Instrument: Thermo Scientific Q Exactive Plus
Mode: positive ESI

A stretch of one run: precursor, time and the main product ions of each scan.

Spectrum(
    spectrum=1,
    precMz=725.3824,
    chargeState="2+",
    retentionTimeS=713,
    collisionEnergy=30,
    ms2=[
    (102.0675,17),
    (103.0389,9),
    (110.0362,53),
    (117.0909,13),
    (124.0806,12),
    (131.0702,10),
    (133.0858,100),
    (134.0892,7),
    (149.0234,38),
    (162.0312,9),
    (177.1121,42),
    (184.0442,30),
    (193.0495,71),
    (194.0528,8),
    (199.1253,10),
    (206.0575,83),
    (206.5592,21),
    (221.1385,17),
    (237.0758,32),
    (281.1018,12),
    (341.0659,9),
    (385.0916,46),
    (386.0952,9),
    (429.1180,54),
    (430.1211,12),
    (473.1440,19),
    (517.1705,9),
    (725.3806,10)
]
)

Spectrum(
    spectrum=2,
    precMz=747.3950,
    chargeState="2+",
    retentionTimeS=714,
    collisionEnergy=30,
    ms2=[
    (103.0389,9),
    (110.0363,43),
    (117.0910,13),
    (124.0806,11),
    (131.0703,9),
    (133.0859,100),
    (146.0937,8),
    (149.0235,28),
    (162.0314,8),
    (177.1122,43),
    (184.0444,24),
    (193.0496,60),
    (199.1253,10),
    (206.0576,87),
    (206.5592,19),
    (221.1386,19),
    (237.0761,27),
    (281.1023,13),
    (325.1286,7),
    (341.0661,8),
    (385.0920,40),
    (386.0958,8),
    (429.1183,52),
    (430.1213,9),
    (473.1443,22),
    (517.1708,8),
    (738.8818,8),
    (747.3954,12)
]
)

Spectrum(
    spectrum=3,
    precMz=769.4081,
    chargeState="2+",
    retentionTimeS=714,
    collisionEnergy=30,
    ms2=[
    (110.0362,41),
    (117.0910,14),
    (124.0806,12),
    (131.0703,11),
    (133.0859,100),
    (149.0235,38),
    (162.0312,10),
    (177.1122,46),
    (184.0442,29),
    (193.0495,65),
    (194.0530,8),
    (199.1252,11),
    (206.0575,79),
    (206.5591,21),
    (221.1386,20),
    (229.6521,8),
    (237.0759,30),
    (281.1019,12),
    (341.0661,11),
    (359.0760,8),
    (385.0919,50),
    (386.0955,11),
    (429.1182,60),
    (430.1215,14),
    (473.1442,24),
    (517.1703,10),
    (760.8963,10),
    (769.4135,22)
]
)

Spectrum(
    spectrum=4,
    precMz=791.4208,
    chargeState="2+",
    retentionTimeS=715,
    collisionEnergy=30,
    ms2=[
    (110.0363,37),
    (113.0597,7),
    (117.0910,14),
    (124.0806,11),
    (131.0703,12),
    (133.0859,100),
    (146.0939,9),
    (149.0235,28),
    (162.0312,9),
    (175.0970,7),
    (177.1122,43),
    (184.0444,29),
    (193.0496,51),
    (199.1254,9),
    (206.0576,98),
    (206.5593,21),
    (221.1386,17),
    (237.0759,25),
    (281.1022,13),
    (325.1285,8),
    (385.0921,42),
    (386.0961,9),
    (429.1182,42),
    (430.1222,9),
    (473.1447,22),
    (517.1703,10),
    (782.9084,11),
    (791.4240,17)
]
)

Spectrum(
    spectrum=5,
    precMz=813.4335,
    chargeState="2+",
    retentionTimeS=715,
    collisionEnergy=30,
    ms2=[
    (117.0910,11),
    (124.0807,9),
    (131.0702,11),
    (133.0859,100),
    (146.0937,8),
    (149.0234,34),
    (162.0312,11),
    (177.1122,40),
    (184.0443,43),
    (184.5458,8),
    (193.0496,63),
    (206.0576,97),
    (206.5593,27),
    (221.1387,16),
    (237.0759,24),
    (281.1021,13),
    (325.1284,8),
    (341.0663,10),
    (359.0770,9),
    (385.0918,51),
    (386.0957,12),
    (429.1183,53),
    (430.1215,14),
    (473.1444,23),
    (474.1471,8),
    (517.1702,10),
    (804.9239,9),
    (813.4440,22)
]
)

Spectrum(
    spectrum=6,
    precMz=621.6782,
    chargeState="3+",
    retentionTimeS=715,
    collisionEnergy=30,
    ms2=[
    (131.0703,4),
    (133.0859,50),
    (146.0939,5),
    (149.0235,18),
    (155.0991,5),
    (162.0313,10),
    (177.1122,26),
    (184.0444,30),
    (184.5462,7),
    (193.0497,34),
    (194.0531,4),
    (199.1253,7),
    (206.0576,100),
    (206.5593,24),
    (207.0621,5),
    (221.1386,11),
    (237.0761,14),
    (243.1517,4),
    (281.1023,7),
    (325.1286,5),
    (385.0920,22),
    (386.0958,5),
    (429.1185,17),
    (430.1223,4),
    (473.1451,10),
    (517.1710,4)
]
)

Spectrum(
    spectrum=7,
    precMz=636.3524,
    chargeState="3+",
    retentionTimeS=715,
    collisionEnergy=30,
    ms2=[
    (133.0859,49),
    (146.0939,4),
    (149.0235,16),
    (162.0312,11),
    (177.1122,25),
    (184.0443,31),
    (184.5461,6),
    (193.0496,35),
    (199.1254,7),
    (206.0576,100),
    (206.5592,23),
    (221.1386,12),
    (237.0760,13),
    (281.1021,6),
    (325.1281,5),
    (385.0919,23),
    (386.0954,5),
    (429.1183,19),
    (430.1220,4),
    (473.1445,12),
    (517.1706,4)
]
)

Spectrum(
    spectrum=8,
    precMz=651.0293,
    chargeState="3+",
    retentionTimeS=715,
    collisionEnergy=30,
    ms2=[
    (146.0938,4),
    (149.0235,18),
    (155.0990,5),
    (162.0313,12),
    (177.1122,28),
    (184.0444,33),
    (184.5462,7),
    (193.0497,39),
    (199.1253,8),
    (206.0576,100),
    (206.5592,21),
    (221.1387,12),
    (237.0760,16),
    (243.1517,5),
    (281.1024,8),
    (325.1290,5),
    (341.0662,5),
    (385.0920,24),
    (386.0959,5),
    (429.1186,20),
    (430.1217,4),
    (473.1446,12),
    (517.1702,5)
]
)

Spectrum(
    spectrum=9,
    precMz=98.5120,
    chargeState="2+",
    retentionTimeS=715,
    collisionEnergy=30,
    ms2=[
    (53.0392,11),
    (55.0548,10),
    (56.9428,22),
    (57.9354,33),
    (67.8064,66),
    (70.0659,10),
    (71.9296,6),
    (72.9375,36),
    (75.3845,6),
    (77.2042,6),
    (79.0545,45),
    (81.0701,100),
    (87.0041,50),
    (88.0042,9),
    (90.9477,17),
    (95.0611,6),
    (97.0093,10),
    (98.5120,14),
    (108.9578,7),
    (113.9635,20),
    (116.9721,8),
    (131.9743,25),
    (155.6566,7)
]
)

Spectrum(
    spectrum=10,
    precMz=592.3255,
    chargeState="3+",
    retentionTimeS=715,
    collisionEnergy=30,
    ms2=[
    (133.0858,42),
    (149.0234,11),
    (162.0311,8),
    (177.1120,19),
    (184.0442,29),
    (184.5457,6),
    (193.0495,20),
    (199.1253,5),
    (206.0575,100),
    (206.5591,22),
    (207.0605,4),
    (221.1385,9),
    (237.0757,7),
    (281.1022,4),
    (385.0918,17),
    (429.1183,11),
    (473.1443,9),
    (517.1703,4)
]
)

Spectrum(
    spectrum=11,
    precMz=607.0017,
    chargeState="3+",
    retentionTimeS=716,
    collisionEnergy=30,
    ms2=[
    (133.0858,42),
    (146.0938,4),
    (149.0234,13),
    (162.0311,9),
    (177.1121,21),
    (184.0443,29),
    (184.5460,6),
    (193.0495,24),
    (199.1252,5),
    (206.0575,100),
    (206.5591,22),
    (221.1386,8),
    (237.0758,9),
    (281.1021,5),
    (325.1284,4),
    (385.0918,18),
    (429.1182,11),
    (473.1446,10),
    (517.1705,4)
]
)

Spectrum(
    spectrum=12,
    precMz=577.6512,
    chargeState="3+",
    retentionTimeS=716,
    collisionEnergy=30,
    ms2=[
    (124.0805,4),
    (133.0858,38),
    (149.0234,11),
    (162.0311,9),
    (177.1120,18),
    (184.0442,28),
    (184.5460,6),
    (193.0495,18),
    (206.0575,100),
    (206.5591,22),
    (207.0611,4),
    (221.1386,6),
    (237.0757,6),
    (281.1017,4),
    (385.0916,17),
    (429.1183,9),
    (473.1444,9)
]
)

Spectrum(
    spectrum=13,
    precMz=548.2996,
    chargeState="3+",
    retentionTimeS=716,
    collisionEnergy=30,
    ms2=[
    (133.0858,36),
    (149.0234,7),
    (162.0311,8),
    (177.1121,16),
    (184.0442,28),
    (184.5459,7),
    (193.0496,14),
    (206.0574,100),
    (206.5592,24),
    (221.1384,6),
    (237.0756,5),
    (325.1280,4),
    (385.0918,15),
    (429.1181,9),
    (473.1441,8)
]
)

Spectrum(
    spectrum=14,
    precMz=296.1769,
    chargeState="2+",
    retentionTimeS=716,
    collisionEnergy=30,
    ms2=[
    (60.0814,29),
    (67.0548,19),
    (67.8363,10),
    (67.8405,8),
    (69.0704,6),
    (79.0546,15),
    (81.0702,22),
    (85.0286,100),
    (88.0395,10),
    (91.0542,14),
    (93.0699,15),
    (95.0854,19),
    (97.4234,9),
    (105.0700,16),
    (107.0856,10),
    (109.1013,8),
    (117.0700,7),
    (119.0856,14),
    (121.1014,9),
    (131.0851,12),
    (133.1008,11),
    (144.1021,12),
    (159.1174,8),
    (162.1125,11),
    (200.6276,6),
    (235.6665,12),
    (256.1540,7),
    (296.1786,16)
]
)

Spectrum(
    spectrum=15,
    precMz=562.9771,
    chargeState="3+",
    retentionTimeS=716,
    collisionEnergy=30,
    ms2=[
    (133.0859,38),
    (149.0234,12),
    (162.0312,10),
    (177.1122,16),
    (184.0443,34),
    (184.5459,8),
    (193.0496,19),
    (199.1257,5),
    (206.0576,100),
    (206.5593,26),
    (207.0609,4),
    (221.1387,7),
    (237.0760,7),
    (281.1013,4),
    (385.0919,17),
    (429.1190,10),
    (473.1449,8)
]
)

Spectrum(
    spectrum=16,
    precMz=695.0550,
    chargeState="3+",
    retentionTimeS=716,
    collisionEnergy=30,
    ms2=[
    (146.0938,5),
    (149.0235,17),
    (155.0990,5),
    (162.0312,12),
    (168.1069,5),
    (175.0966,5),
    (177.1122,29),
    (184.0444,32),
    (184.5460,8),
    (193.0497,35),
    (194.0531,4),
    (199.1256,8),
    (206.0576,100),
    (206.5593,28),
    (207.0607,5),
    (221.1386,14),
    (237.0760,16),
    (243.1519,4),
    (281.1023,9),
    (325.1288,7),
    (341.0664,4),
    (369.1544,5),
    (385.0921,26),
    (386.0956,5),
    (429.1186,19),
    (430.1212,5),
    (473.1443,12),
    (517.1700,5)
]
)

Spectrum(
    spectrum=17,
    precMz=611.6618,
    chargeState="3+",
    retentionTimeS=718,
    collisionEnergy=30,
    ms2=[
    (131.0704,5),
    (133.0859,50),
    (146.0939,4),
    (149.0234,15),
    (155.0991,5),
    (162.0312,11),
    (177.1122,24),
    (184.0443,34),
    (184.5463,8),
    (193.0496,25),
    (199.1255,6),
    (206.0576,100),
    (206.5593,27),
    (207.0614,4),
    (221.1386,11),
    (237.0760,10),
    (272.0971,4),
    (281.1020,6),
    (325.1285,6),
    (385.0922,18),
    (429.1185,10),
    (473.1440,8)
]
)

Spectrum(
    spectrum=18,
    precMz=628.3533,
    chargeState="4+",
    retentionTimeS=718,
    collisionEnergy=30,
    ms2=[
    (175.0967,4),
    (177.1122,29),
    (184.0443,30),
    (184.5459,8),
    (193.0497,27),
    (199.1255,10),
    (206.0576,100),
    (206.5593,24),
    (207.0613,6),
    (221.1388,15),
    (237.0760,11),
    (243.1512,6),
    (281.1018,9),
    (325.1280,6),
    (369.1549,4),
    (385.0921,16),
    (429.1187,12),
    (473.1443,10),
    (517.1714,4)
]
)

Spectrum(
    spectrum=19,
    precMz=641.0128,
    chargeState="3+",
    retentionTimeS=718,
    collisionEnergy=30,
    ms2=[
    (133.0859,53),
    (134.0892,4),
    (146.0938,6),
    (149.0234,15),
    (155.0991,5),
    (162.0312,13),
    (168.1073,4),
    (175.0964,4),
    (177.1121,28),
    (184.0443,32),
    (184.5461,6),
    (193.0496,30),
    (199.1252,10),
    (206.0575,100),
    (206.5592,25),
    (207.0615,5),
    (221.1386,14),
    (237.0759,12),
    (243.1513,5),
    (281.1025,9),
    (325.1286,6),
    (385.0917,16),
    (429.1180,10),
    (473.1441,9)
]
)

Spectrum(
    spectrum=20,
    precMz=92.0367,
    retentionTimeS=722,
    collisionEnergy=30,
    ms2=[
    (52.0189,95),
    (59.9308,18),
    (69.9014,15),
    (89.0020,100)
]
)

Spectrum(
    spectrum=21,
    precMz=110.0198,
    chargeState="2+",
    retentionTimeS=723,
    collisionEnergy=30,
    ms2=[
    (50.4623,62),
    (57.1820,92),
    (59.1511,70),
    (64.1482,61),
    (65.4373,77),
    (70.3044,100),
    (71.1701,67),
    (83.2942,70),
    (100.2869,71),
    (188.9734,81),
    (207.3648,76),
    (209.5033,68)
]
)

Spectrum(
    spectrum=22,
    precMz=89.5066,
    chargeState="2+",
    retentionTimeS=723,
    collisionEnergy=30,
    ms2=[
    (55.9351,5),
    (72.9376,25),
    (77.9991,6),
    (87.0041,85),
    (96.0093,15),
    (98.5120,22),
    (108.9583,12),
    (113.9637,100),
    (115.9639,5),
    (131.9742,58),
    (154.9901,13)
]
)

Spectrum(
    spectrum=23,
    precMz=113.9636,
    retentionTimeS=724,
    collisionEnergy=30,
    ms2=[
    (52.1472,38),
    (68.7305,100),
    (91.6726,27),
    (97.4231,42),
    (97.4282,36)
]
)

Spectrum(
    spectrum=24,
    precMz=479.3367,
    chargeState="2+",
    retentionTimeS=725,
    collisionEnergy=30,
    ms2=[
    (67.0548,13),
    (68.1521,17),
    (69.0704,20),
    (73.0288,13),
    (81.0702,32),
    (87.0441,22),
    (89.0597,83),
    (93.0697,15),
    (95.0855,23),
    (99.0803,20),
    (107.0854,13),
    (117.0909,100),
    (119.0855,15),
    (133.0858,60),
    (133.1008,15),
    (175.1336,19),
    (177.1123,21),
    (184.0438,13),
    (206.0574,36),
    (221.1541,13),
    (425.3045,13),
    (443.3217,19),
    (459.2786,13),
    (461.3320,24),
    (479.3363,69),
    (650.4315,13),
    (708.4741,26),
    (766.5189,15)
]
)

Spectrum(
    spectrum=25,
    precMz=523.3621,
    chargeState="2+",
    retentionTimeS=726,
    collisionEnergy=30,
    ms2=[
    (73.0289,32),
    (81.0701,19),
    (87.0441,32),
    (89.0597,100),
    (95.0855,12),
    (97.4247,10),
    (99.0802,13),
    (101.0596,17),
    (103.0387,9),
    (110.0362,28),
    (117.0910,46),
    (133.0859,60),
    (149.0233,14),
    (162.0313,11),
    (175.1328,11),
    (177.1122,29),
    (184.0443,29),
    (193.0494,23),
    (206.0576,68),
    (206.5585,16),
    (237.0758,9),
    (281.1020,9),
    (385.0912,9),
    (469.3285,9),
    (487.3492,14),
    (505.3545,18),
    (523.3579,16),
    (796.5234,11)
]
)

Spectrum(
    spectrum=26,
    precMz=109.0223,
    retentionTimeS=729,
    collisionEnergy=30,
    ms2=[
    (52.1739,18),
    (61.6896,20),
    (63.2487,18),
    (66.9943,19),
    (68.1282,100),
    (70.8597,18),
    (97.4238,61)
]
)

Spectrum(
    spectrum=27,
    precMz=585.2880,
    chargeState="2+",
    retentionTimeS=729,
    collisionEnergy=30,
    ms2=[
    (87.0441,38),
    (88.0232,15),
    (89.0597,100),
    (101.0597,24),
    (102.0675,16),
    (103.0389,10),
    (110.0362,58),
    (117.0911,10),
    (124.0807,10),
    (131.0702,8),
    (133.0858,68),
    (149.0234,34),
    (162.0314,13),
    (177.1120,27),
    (184.0441,33),
    (193.0495,80),
    (194.0533,7),
    (206.0575,85),
    (206.5591,20),
    (221.1380,7),
    (237.0759,32),
    (281.1019,12),
    (302.0789,22),
    (302.5804,9),
    (385.0916,26),
    (429.1182,26),
    (471.7484,9),
    (473.1443,9)
]
)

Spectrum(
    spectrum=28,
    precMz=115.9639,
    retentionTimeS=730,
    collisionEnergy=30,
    ms2=[
    (56.3585,28),
    (68.5633,100),
    (68.5670,72),
    (75.6104,31),
    (97.4237,71),
    (102.2745,32),
    (111.8888,34)
]
)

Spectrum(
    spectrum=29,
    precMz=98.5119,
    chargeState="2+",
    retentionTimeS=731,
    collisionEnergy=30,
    ms2=[
    (50.7196,9),
    (55.0549,12),
    (55.9350,10),
    (56.9429,41),
    (57.9354,88),
    (65.0393,8),
    (68.5924,32),
    (70.0658,8),
    (71.0496,17),
    (72.9376,97),
    (79.0546,40),
    (80.3104,7),
    (81.0701,100),
    (87.0042,88),
    (88.0042,16),
    (90.9478,58),
    (96.0093,23),
    (97.0095,17),
    (98.5121,31),
    (100.5263,7),
    (108.9579,14),
    (113.9637,87),
    (115.9641,14),
    (116.9717,23),
    (121.6984,7),
    (131.9743,51),
    (154.9902,14),
    (186.0642,7)
]
)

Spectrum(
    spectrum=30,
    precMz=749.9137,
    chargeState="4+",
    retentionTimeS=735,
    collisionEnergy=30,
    ms2=[
    (206.0576,68),
    (206.5593,17),
    (221.1386,19),
    (237.0760,38),
    (243.1520,6),
    (280.0659,11),
    (281.1018,14),
    (302.0789,100),
    (302.5804,37),
    (303.0817,10),
    (325.1290,9),
    (359.0760,5),
    (385.0921,29),
    (386.0954,7),
    (398.1004,7),
    (429.1187,20),
    (430.1215,6),
    (473.1453,10),
    (577.1341,16),
    (578.1355,5),
    (621.1613,16),
    (622.1656,6),
    (665.1831,7),
    (745.6650,5),
    (745.9111,11),
    (746.1503,6),
    (749.9183,7),
    (994.2179,6)
]
)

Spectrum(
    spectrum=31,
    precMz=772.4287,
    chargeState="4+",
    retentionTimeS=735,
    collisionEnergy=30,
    ms2=[
    (219.0656,7),
    (221.1387,24),
    (237.0760,44),
    (238.0789,7),
    (243.1519,6),
    (251.6652,6),
    (280.0656,12),
    (281.1015,20),
    (283.1747,6),
    (302.0789,100),
    (302.5805,33),
    (303.0815,8),
    (325.1301,13),
    (341.0675,6),
    (359.0790,7),
    (385.0922,42),
    (386.0964,9),
    (398.0995,9),
    (429.1186,30),
    (473.1445,14),
    (517.1716,7),
    (577.1345,17),
    (621.1619,18),
    (665.1899,9),
    (767.6662,9),
    (767.9188,9),
    (768.1703,11),
    (772.4318,20)
]
)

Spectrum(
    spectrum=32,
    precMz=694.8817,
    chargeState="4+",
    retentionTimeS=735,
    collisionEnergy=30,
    ms2=[
    (193.0497,75),
    (194.0529,8),
    (199.1255,10),
    (206.0578,76),
    (206.5594,17),
    (221.1387,15),
    (237.0761,29),
    (243.1518,5),
    (280.0656,10),
    (281.1021,14),
    (302.0790,100),
    (302.5807,37),
    (303.0818,8),
    (325.1294,7),
    (369.1557,5),
    (385.0923,30),
    (386.0958,7),
    (429.1186,19),
    (473.1443,9),
    (577.1354,13),
    (621.1613,12),
    (665.1897,6),
    (690.8785,6),
    (856.4854,5),
    (856.8210,6),
    (920.5045,6),
    (920.8343,11),
    (921.1676,7)
]
)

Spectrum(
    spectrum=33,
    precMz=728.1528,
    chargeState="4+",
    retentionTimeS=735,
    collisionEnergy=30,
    ms2=[
    (206.0576,64),
    (206.5592,15),
    (221.1385,17),
    (237.0758,30),
    (243.1517,7),
    (265.1648,5),
    (280.0651,10),
    (281.1016,14),
    (302.0787,100),
    (302.5804,35),
    (303.0822,8),
    (325.1282,8),
    (369.1552,5),
    (385.0917,25),
    (386.0953,5),
    (398.0996,5),
    (429.1191,15),
    (473.1447,7),
    (577.1349,12),
    (578.1369,5),
    (621.1608,12),
    (665.1882,6),
    (671.3839,5),
    (723.6473,5),
    (723.8987,8),
    (724.1495,9),
    (724.3972,5),
    (964.8608,8)
]
)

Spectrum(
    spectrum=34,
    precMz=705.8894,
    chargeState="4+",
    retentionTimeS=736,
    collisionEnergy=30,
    ms2=[
    (194.0529,7),
    (199.1250,10),
    (206.0575,59),
    (206.5592,16),
    (221.1384,18),
    (229.6521,5),
    (237.0758,25),
    (243.1515,6),
    (265.1642,5),
    (280.0654,10),
    (281.1022,11),
    (302.0787,100),
    (302.5804,36),
    (303.0818,10),
    (325.1281,7),
    (385.0919,25),
    (386.0959,5),
    (398.0999,6),
    (429.1179,13),
    (473.1430,7),
    (577.1347,12),
    (621.1603,10),
    (665.1886,6),
    (701.6309,5),
    (702.1332,4),
    (871.4978,5),
    (935.5078,6),
    (935.8400,5)
]
)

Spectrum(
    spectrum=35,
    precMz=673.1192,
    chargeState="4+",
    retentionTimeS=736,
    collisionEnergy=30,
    ms2=[
    (184.5460,5),
    (193.0496,50),
    (194.0534,5),
    (199.1253,8),
    (206.0576,59),
    (206.5593,16),
    (221.1387,13),
    (237.0759,19),
    (243.1518,5),
    (280.0656,11),
    (281.1017,10),
    (283.1755,5),
    (302.0788,100),
    (302.5805,32),
    (303.0821,7),
    (325.1291,7),
    (385.0919,21),
    (398.0991,5),
    (429.1181,13),
    (473.1457,6),
    (577.1345,11),
    (621.1609,8),
    (665.1885,5),
    (827.4655,5),
    (891.4811,6)
]
)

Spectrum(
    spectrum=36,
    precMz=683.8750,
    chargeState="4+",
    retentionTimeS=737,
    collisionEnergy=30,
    ms2=[
    (193.0495,57),
    (194.0531,7),
    (199.1251,8),
    (206.0575,63),
    (206.5592,15),
    (207.0623,4),
    (219.0653,4),
    (221.1386,14),
    (237.0761,22),
    (243.1516,5),
    (265.1642,4),
    (280.0654,11),
    (281.1019,11),
    (283.1741,4),
    (302.0787,100),
    (302.5804,36),
    (303.0822,10),
    (325.1282,7),
    (385.0923,23),
    (398.0997,9),
    (399.1083,4),
    (429.1190,13),
    (473.1440,7),
    (577.1346,10),
    (621.1608,7),
    (665.1847,5),
    (679.8732,5)
]
)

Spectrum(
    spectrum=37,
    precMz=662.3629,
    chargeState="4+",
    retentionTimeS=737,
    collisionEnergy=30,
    ms2=[
    (184.0442,17),
    (184.5462,4),
    (193.0496,39),
    (199.1253,7),
    (206.0576,52),
    (206.5594,14),
    (221.1385,12),
    (237.0761,14),
    (280.0655,11),
    (280.5671,4),
    (281.1020,9),
    (302.0787,100),
    (302.5804,34),
    (303.0815,8),
    (325.1282,6),
    (385.0918,16),
    (398.1007,5),
    (429.1186,9),
    (473.1449,5),
    (577.1352,8),
    (621.1615,7),
    (665.1852,5)
]
)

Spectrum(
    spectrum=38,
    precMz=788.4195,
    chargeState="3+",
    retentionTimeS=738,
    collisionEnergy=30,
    ms2=[
    (177.1121,32),
    (184.0441,25),
    (193.0495,91),
    (194.0528,9),
    (199.1253,6),
    (206.0575,63),
    (206.5592,16),
    (219.0656,7),
    (221.1386,13),
    (237.0757,40),
    (280.0657,16),
    (281.1015,14),
    (302.0787,100),
    (302.5804,33),
    (303.0812,7),
    (325.1289,7),
    (341.0655,6),
    (385.0917,32),
    (429.1183,17),
    (473.1447,9),
    (577.1343,19),
    (578.1382,7),
    (621.1608,24),
    (622.1668,7),
    (665.1877,9),
    (782.7466,6),
    (783.0771,7),
    (788.4226,14)
]
)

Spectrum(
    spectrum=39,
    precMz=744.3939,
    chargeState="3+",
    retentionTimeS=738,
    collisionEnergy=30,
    ms2=[
    (162.0314,7),
    (177.1121,27),
    (184.0443,19),
    (193.0495,85),
    (194.0527,8),
    (199.1254,7),
    (206.0574,57),
    (206.5591,14),
    (221.1385,15),
    (237.0758,36),
    (280.0656,12),
    (281.1019,11),
    (302.0786,100),
    (302.5804,35),
    (303.0811,6),
    (325.1282,6),
    (341.0656,6),
    (385.0918,28),
    (429.1182,16),
    (473.1432,7),
    (577.1341,19),
    (578.1368,7),
    (621.1600,21),
    (622.1639,7),
    (665.1862,7),
    (732.7183,6),
    (733.0496,8),
    (744.3927,9)
]
)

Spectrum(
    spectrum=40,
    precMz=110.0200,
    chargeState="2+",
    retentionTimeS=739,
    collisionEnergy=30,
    ms2=[
    (50.4300,68),
    (51.5076,70),
    (54.6021,76),
    (70.3001,100),
    (73.1996,67),
    (81.4575,77),
    (113.9838,75),
    (168.8756,83),
    (181.3163,85),
    (181.3884,72),
    (183.9976,80),
    (193.5853,90),
    (211.4676,75)
]
)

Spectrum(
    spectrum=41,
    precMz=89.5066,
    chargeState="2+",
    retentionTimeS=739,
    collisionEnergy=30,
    ms2=[
    (55.9350,5),
    (72.9376,26),
    (75.4964,4),
    (77.9990,6),
    (87.0041,87),
    (87.5058,4),
    (96.0093,14),
    (98.5120,25),
    (108.9583,12),
    (113.9637,100),
    (115.9640,5),
    (131.9742,64),
    (154.9902,17)
]
)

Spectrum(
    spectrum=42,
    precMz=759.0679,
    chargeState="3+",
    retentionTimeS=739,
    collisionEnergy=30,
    ms2=[
    (162.0313,9),
    (177.1122,35),
    (184.0443,26),
    (184.5460,7),
    (193.0497,80),
    (194.0533,8),
    (199.1254,9),
    (206.0576,64),
    (206.5594,15),
    (221.1387,18),
    (229.6517,7),
    (237.0760,36),
    (280.0655,14),
    (281.1023,14),
    (302.0789,100),
    (302.5807,36),
    (303.0818,8),
    (325.1292,8),
    (385.0922,28),
    (398.0993,8),
    (429.1184,17),
    (473.1462,8),
    (577.1342,17),
    (621.1614,16),
    (622.1647,7),
    (665.1867,9),
    (753.7294,8),
    (759.0706,7)
]
)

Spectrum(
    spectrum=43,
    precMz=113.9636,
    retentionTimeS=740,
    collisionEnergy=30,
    ms2=[
    (51.0225,11),
    (53.2888,11),
    (67.7915,26),
    (67.7953,100),
    (97.4235,52),
    (101.1827,10)
]
)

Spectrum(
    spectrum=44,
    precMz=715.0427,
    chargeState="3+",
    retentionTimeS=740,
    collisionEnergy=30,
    ms2=[
    (149.0235,40),
    (155.0988,5),
    (162.0314,5),
    (177.1123,26),
    (184.0444,19),
    (193.0497,59),
    (194.0531,7),
    (199.1253,6),
    (206.0577,52),
    (206.5596,12),
    (219.0658,4),
    (221.1390,11),
    (237.0760,23),
    (280.0656,12),
    (281.1018,11),
    (302.0789,100),
    (302.5807,36),
    (303.0815,7),
    (325.1289,7),
    (385.0922,23),
    (386.0957,5),
    (398.0999,8),
    (429.1191,12),
    (473.1443,6),
    (577.1354,12),
    (621.1606,11),
    (665.1871,8),
    (709.7062,5)
]
)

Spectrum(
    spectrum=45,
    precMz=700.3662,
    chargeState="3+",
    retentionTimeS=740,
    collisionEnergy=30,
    ms2=[
    (146.0937,6),
    (149.0233,45),
    (162.0310,7),
    (177.1120,33),
    (184.0442,23),
    (193.0495,80),
    (194.0529,7),
    (199.1254,7),
    (206.0574,60),
    (206.5592,13),
    (221.1385,15),
    (237.0758,68),
    (238.0794,9),
    (280.0654,11),
    (281.1020,13),
    (302.0786,100),
    (302.5804,32),
    (303.0811,7),
    (325.1282,8),
    (385.0919,27),
    (398.0988,8),
    (429.1182,27),
    (430.1217,6),
    (473.1448,17),
    (577.1348,16),
    (621.1605,18),
    (665.1869,27),
    (666.1913,7)
]
)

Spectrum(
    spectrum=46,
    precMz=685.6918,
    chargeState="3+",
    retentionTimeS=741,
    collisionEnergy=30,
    ms2=[
    (149.0234,30),
    (162.0310,5),
    (177.1120,24),
    (184.0442,17),
    (193.0495,50),
    (194.0529,5),
    (199.1254,6),
    (206.0575,47),
    (206.5591,12),
    (221.1385,9),
    (237.0758,20),
    (280.0655,10),
    (281.1016,10),
    (302.0786,100),
    (302.5804,32),
    (303.0812,7),
    (325.1284,6),
    (385.0918,19),
    (386.0956,5),
    (398.0998,8),
    (429.1177,11),
    (577.1349,10),
    (621.1591,7),
    (665.1860,6)
]
)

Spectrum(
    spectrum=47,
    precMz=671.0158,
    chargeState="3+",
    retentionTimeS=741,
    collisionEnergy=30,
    ms2=[
    (149.0234,23),
    (162.0309,4),
    (177.1122,23),
    (184.0442,17),
    (193.0496,44),
    (194.0527,4),
    (199.1251,6),
    (206.0575,50),
    (206.5594,10),
    (221.1386,12),
    (237.0757,16),
    (280.0652,10),
    (281.1022,8),
    (302.0786,100),
    (302.5804,32),
    (303.0815,7),
    (325.1284,5),
    (385.0917,18),
    (398.1000,5),
    (429.1176,10),
    (473.1467,5),
    (577.1334,10),
    (621.1597,7),
    (665.1832,4)
]
)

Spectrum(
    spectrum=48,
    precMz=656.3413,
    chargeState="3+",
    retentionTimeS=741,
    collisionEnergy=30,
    ms2=[
    (149.0233,26),
    (162.0311,6),
    (177.1121,21),
    (184.0442,17),
    (193.0495,49),
    (194.0527,6),
    (206.0574,49),
    (206.5590,13),
    (219.0657,4),
    (221.1385,8),
    (237.0759,16),
    (280.0654,13),
    (281.1015,8),
    (302.0786,100),
    (302.5804,35),
    (303.0813,8),
    (325.1290,5),
    (385.0917,16),
    (398.0993,4),
    (429.1181,9),
    (577.1338,9),
    (621.1599,6),
    (665.1866,5)
]
)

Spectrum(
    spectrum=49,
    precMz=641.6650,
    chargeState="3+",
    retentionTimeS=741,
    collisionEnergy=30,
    ms2=[
    (133.0858,38),
    (149.0234,19),
    (162.0312,5),
    (177.1120,18),
    (184.0441,13),
    (193.0495,35),
    (199.1253,5),
    (206.0574,39),
    (206.5591,10),
    (221.1384,8),
    (237.0757,11),
    (280.0651,11),
    (281.1019,7),
    (302.0786,100),
    (302.5803,30),
    (303.0816,6),
    (325.1281,5),
    (385.0915,14),
    (429.1183,6),
    (577.1342,7),
    (621.1594,4)
]
)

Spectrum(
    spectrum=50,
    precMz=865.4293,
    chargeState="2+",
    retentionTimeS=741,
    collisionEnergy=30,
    ms2=[
    (133.0858,75),
    (149.0233,84),
    (177.1121,28),
    (184.0442,16),
    (193.0495,100),
    (194.0528,9),
    (206.0575,41),
    (206.5592,9),
    (221.1383,11),
    (237.0757,39),
    (280.0657,12),
    (281.1021,14),
    (302.0786,85),
    (302.5804,27),
    (325.1286,8),
    (385.0920,28),
    (429.1183,17),
    (577.1343,35),
    (578.1384,9),
    (621.1600,49),
    (622.1639,15),
    (665.1860,16),
    (709.2094,9),
    (848.4114,12),
    (856.9189,14),
    (857.4193,16),
    (865.4293,30),
    (1092.6698,8)
]
)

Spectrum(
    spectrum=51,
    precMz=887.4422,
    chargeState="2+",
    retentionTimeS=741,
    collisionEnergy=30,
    ms2=[
    (133.0858,84),
    (149.0234,83),
    (177.1121,34),
    (184.0441,16),
    (193.0494,100),
    (194.0531,10),
    (206.0575,41),
    (206.5594,9),
    (221.1380,12),
    (237.0758,37),
    (280.0653,11),
    (281.1023,15),
    (302.0786,97),
    (302.5804,24),
    (385.0917,30),
    (429.1182,17),
    (577.1341,37),
    (578.1372,11),
    (621.1603,51),
    (622.1639,15),
    (665.1859,21),
    (709.2128,12),
    (869.9238,11),
    (870.4257,8),
    (878.9308,18),
    (879.4324,15),
    (887.4405,46),
    (1136.6991,8)
]
)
